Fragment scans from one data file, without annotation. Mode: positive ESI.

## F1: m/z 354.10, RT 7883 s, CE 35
344.46 (999)
336.15 (875)
335.42 (749)
309.59 (738)
338.60 (726)
310.92 (567)
345.34 (557)
283.27 (546)
351.46 (407)
354.25 (404)
333.45 (397)
327.83 (385)
326.86 (381)
248.25 (375)
233.87 (328)
291.99 (315)
282.01 (311)
340.29 (304)

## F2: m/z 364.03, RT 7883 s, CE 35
319.94 (999)
318.95 (504)
363.69 (374)
288.21 (315)
306.18 (276)
246.85 (267)
213.17 (246)
346.07 (244)
340.67 (183)
351.84 (182)
185.02 (181)
290.04 (167)
321.01 (150)
345.17 (136)
337.14 (134)
244.11 (132)
354.24 (129)
336.16 (126)

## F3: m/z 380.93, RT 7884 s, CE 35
371.49 (999)
362.27 (802)
368.89 (778)
213.09 (756)
324.04 (740)
381.00 (717)
363.00 (510)
291.34 (500)
336.19 (484)
323.09 (469)
340.01 (467)
290.35 (452)
353.04 (437)
365.03 (436)
356.88 (427)
184.99 (408)
366.15 (386)
309.01 (371)

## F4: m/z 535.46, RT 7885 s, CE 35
516.94 (999)
519.45 (874)
494.12 (633)
472.33 (571)
459.89 (433)
473.23 (409)
525.66 (382)
490.85 (365)
476.21 (351)
474.17 (284)
462.39 (281)
468.64 (274)
471.55 (272)
491.77 (269)
394.49 (264)
526.50 (245)
517.81 (233)
446.01 (230)

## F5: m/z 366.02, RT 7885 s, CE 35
213.01 (999)
185.07 (470)
214.01 (456)
288.24 (324)
289.21 (189)
186.20 (171)
281.14 (64)
356.57 (57)
282.20 (42)
275.97 (36)

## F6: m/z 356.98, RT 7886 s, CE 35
287.02 (999)
357.02 (430)
285.92 (405)
284.92 (330)
347.55 (297)
339.32 (218)
268.93 (209)
267.96 (153)
338.32 (151)
328.99 (144)
297.10 (143)
312.78 (138)
296.15 (109)
341.16 (98)
267.13 (97)
331.77 (80)
314.40 (80)
350.55 (79)

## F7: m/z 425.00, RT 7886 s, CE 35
382.02 (999)
368.09 (993)
334.80 (790)
363.80 (578)
399.67 (544)
424.68 (502)
339.76 (459)
380.38 (453)
381.17 (382)
278.00 (328)
352.65 (302)
367.46 (280)
406.44 (229)
384.06 (216)
351.68 (210)
398.64 (196)
401.27 (189)
336.03 (182)

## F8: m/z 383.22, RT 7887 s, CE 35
382.90 (999)
359.92 (792)
342.01 (638)
364.80 (501)
339.21 (470)
322.83 (343)
371.61 (328)
368.00 (316)
374.75 (306)
293.07 (285)
327.15 (274)
356.92 (272)
373.00 (272)
354.78 (270)
359.02 (225)
309.06 (222)
365.43 (193)
323.90 (182)

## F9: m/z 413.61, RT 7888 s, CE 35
301.13 (999)
390.73 (820)
368.77 (713)
394.81 (443)
396.11 (406)
403.68 (400)
372.55 (369)
354.13 (349)
389.57 (337)
413.84 (330)
398.26 (324)
322.92 (291)
340.03 (280)
409.67 (219)
369.86 (215)
386.77 (215)
371.75 (208)
387.69 (203)

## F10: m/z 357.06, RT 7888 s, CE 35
356.83 (999)
286.98 (862)
269.04 (365)
338.99 (354)
284.90 (352)
296.98 (208)
286.16 (207)
341.33 (171)
271.04 (127)
312.80 (127)
333.15 (117)
345.33 (116)
214.03 (113)
301.12 (108)
283.22 (100)
346.91 (97)
315.00 (87)
315.88 (87)

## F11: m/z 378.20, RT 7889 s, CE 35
333.94 (999)
322.05 (820)
360.15 (464)
265.66 (406)
336.99 (336)
354.92 (265)
377.85 (254)
317.66 (251)
333.01 (241)
305.06 (239)
289.91 (235)
335.04 (229)
349.92 (217)
316.14 (205)
247.87 (184)
351.62 (173)
368.81 (170)
288.10 (151)

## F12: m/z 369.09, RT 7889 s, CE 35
369.03 (999)
350.93 (996)
327.07 (883)
345.82 (779)
324.83 (665)
298.50 (530)
340.82 (496)
345.13 (488)
328.00 (472)
280.95 (390)
282.04 (257)
363.67 (255)
309.10 (235)
310.47 (221)
325.85 (221)
359.59 (191)
356.64 (190)
324.14 (163)

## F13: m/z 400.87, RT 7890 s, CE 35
340.11 (999)
377.82 (732)
401.16 (731)
382.09 (704)
376.69 (604)
385.13 (545)
383.10 (437)
358.94 (413)
328.11 (406)
359.91 (403)
391.63 (398)
342.08 (333)
339.44 (330)
380.16 (264)
294.18 (240)
357.91 (228)
336.15 (216)
341.08 (212)

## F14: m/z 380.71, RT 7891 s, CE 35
380.93 (999)
361.99 (828)
371.80 (724)
363.00 (560)
338.94 (477)
324.07 (451)
356.84 (445)
289.99 (421)
365.20 (332)
288.19 (300)
213.06 (279)
337.10 (271)
318.09 (264)
352.24 (259)
335.95 (258)
325.06 (240)
291.15 (236)
235.12 (234)

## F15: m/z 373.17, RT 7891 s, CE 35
357.11 (999)
363.83 (778)
372.79 (430)
355.12 (307)
212.92 (213)
349.72 (181)
259.02 (180)
331.87 (134)
330.86 (129)
260.04 (121)
312.83 (118)
229.15 (111)
328.91 (110)
304.36 (105)
362.64 (102)
356.46 (101)
299.11 (92)
314.15 (90)

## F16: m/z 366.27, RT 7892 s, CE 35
213.03 (999)
347.92 (861)
213.99 (579)
289.15 (349)
275.75 (340)
185.11 (338)
288.20 (319)
321.62 (293)
324.86 (260)
186.14 (240)
291.95 (215)
293.83 (196)
342.86 (177)
322.74 (164)
305.93 (143)
214.94 (142)
290.24 (137)
356.70 (136)

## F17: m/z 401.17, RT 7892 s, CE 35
400.83 (999)
383.07 (881)
385.35 (574)
359.96 (566)
377.97 (530)
389.05 (485)
272.90 (449)
391.91 (389)
341.02 (385)
356.94 (359)
330.09 (312)
368.71 (301)
340.29 (288)
377.27 (248)
329.04 (235)
383.93 (234)
310.91 (231)
324.58 (230)

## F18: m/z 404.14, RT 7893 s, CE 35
288.05 (999)
385.73 (702)
332.08 (665)
344.03 (642)
269.92 (562)
314.94 (560)
380.74 (553)
360.15 (484)
362.83 (456)
327.83 (432)
361.49 (396)
392.56 (369)
386.41 (333)
313.89 (320)
276.07 (315)
289.02 (285)
340.09 (267)
331.00 (259)

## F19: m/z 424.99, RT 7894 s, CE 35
367.97 (999)
334.77 (784)
399.58 (702)
381.89 (689)
424.99 (433)
406.89 (416)
380.69 (408)
367.28 (402)
340.05 (373)
278.02 (346)
398.89 (291)
320.85 (264)
416.01 (253)
383.15 (227)
421.93 (218)
396.74 (203)
363.63 (203)
339.44 (200)

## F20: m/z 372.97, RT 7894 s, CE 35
356.15 (999)
356.99 (440)
363.77 (432)
260.05 (385)
372.83 (294)
355.06 (282)
213.14 (231)
146.93 (225)
128.83 (192)
258.85 (150)
354.11 (148)
185.00 (141)
241.77 (140)
312.45 (134)
315.26 (125)
349.84 (116)
240.89 (115)
299.09 (112)

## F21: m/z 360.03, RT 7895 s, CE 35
316.07 (999)
359.90 (701)
336.92 (510)
244.00 (431)
318.90 (380)
287.95 (320)
285.99 (318)
341.27 (247)
299.13 (244)
303.88 (227)
333.61 (225)
300.04 (218)
302.04 (212)
261.86 (206)
269.99 (204)
286.99 (184)
301.10 (167)
316.92 (167)

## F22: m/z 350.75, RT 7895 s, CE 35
326.81 (999)
332.01 (879)
327.78 (797)
350.72 (733)
306.01 (646)
273.88 (622)
306.95 (611)
290.02 (567)
275.96 (505)
321.94 (495)
308.93 (483)
274.96 (470)
305.28 (360)
277.87 (322)
333.15 (321)
212.96 (320)
259.85 (311)
273.04 (298)

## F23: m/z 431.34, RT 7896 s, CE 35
320.90 (999)
318.90 (556)
360.79 (531)
343.16 (204)
359.73 (193)
208.92 (193)
358.58 (188)
407.83 (143)
413.14 (133)
210.94 (87)
387.93 (62)
342.40 (59)
341.04 (58)
386.87 (57)
288.17 (56)
389.22 (51)
390.15 (49)
375.09 (46)

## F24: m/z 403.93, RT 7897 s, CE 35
385.56 (999)
379.89 (730)
329.91 (723)
403.95 (709)
386.27 (658)
288.31 (636)
362.27 (607)
380.63 (578)
394.86 (512)
344.11 (490)
275.16 (470)
363.07 (446)
330.97 (423)
388.19 (419)
331.90 (414)
360.17 (405)
314.96 (370)
378.88 (366)

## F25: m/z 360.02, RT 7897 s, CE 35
315.94 (999)
336.75 (971)
299.81 (545)
342.09 (480)
318.96 (443)
285.75 (438)
243.99 (358)
341.43 (333)
317.00 (328)
331.90 (302)
360.12 (286)
271.86 (271)
317.99 (267)
289.98 (255)
354.68 (227)
269.82 (216)
356.20 (211)
302.07 (202)

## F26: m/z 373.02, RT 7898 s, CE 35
357.14 (999)
363.97 (647)
356.11 (567)
260.02 (511)
372.69 (449)
363.12 (373)
259.04 (335)
355.14 (271)
315.33 (264)
146.88 (255)
349.49 (249)
229.04 (234)
212.97 (190)
128.93 (181)
241.86 (180)
329.00 (151)
300.27 (141)
303.05 (113)

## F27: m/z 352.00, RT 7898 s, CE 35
282.18 (999)
351.66 (478)
333.78 (474)
308.00 (283)
291.96 (229)
328.60 (200)
310.17 (199)
342.85 (163)
277.87 (161)
287.94 (153)
323.94 (129)
340.29 (122)
289.84 (117)
308.85 (94)
349.45 (87)
294.01 (87)
291.20 (83)
294.79 (78)

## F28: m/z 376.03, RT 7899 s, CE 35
358.06 (999)
331.91 (821)
375.76 (819)
316.09 (769)
352.73 (702)
363.60 (462)
301.99 (423)
334.88 (396)
303.96 (384)
333.85 (332)
311.78 (327)
318.14 (276)
332.98 (268)
331.12 (262)
288.00 (260)
264.66 (257)
348.10 (244)
286.03 (239)

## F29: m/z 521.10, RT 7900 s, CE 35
503.88 (999)
298.76 (688)
299.83 (560)
505.04 (518)
281.07 (339)
282.02 (282)
300.84 (269)
283.14 (214)
416.27 (45)
444.75 (40)
520.94 (40)
460.76 (33)

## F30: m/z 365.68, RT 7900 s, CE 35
213.06 (999)
185.10 (390)
288.21 (386)
214.10 (218)
289.31 (108)
281.10 (97)
186.07 (88)
321.01 (38)
347.11 (38)
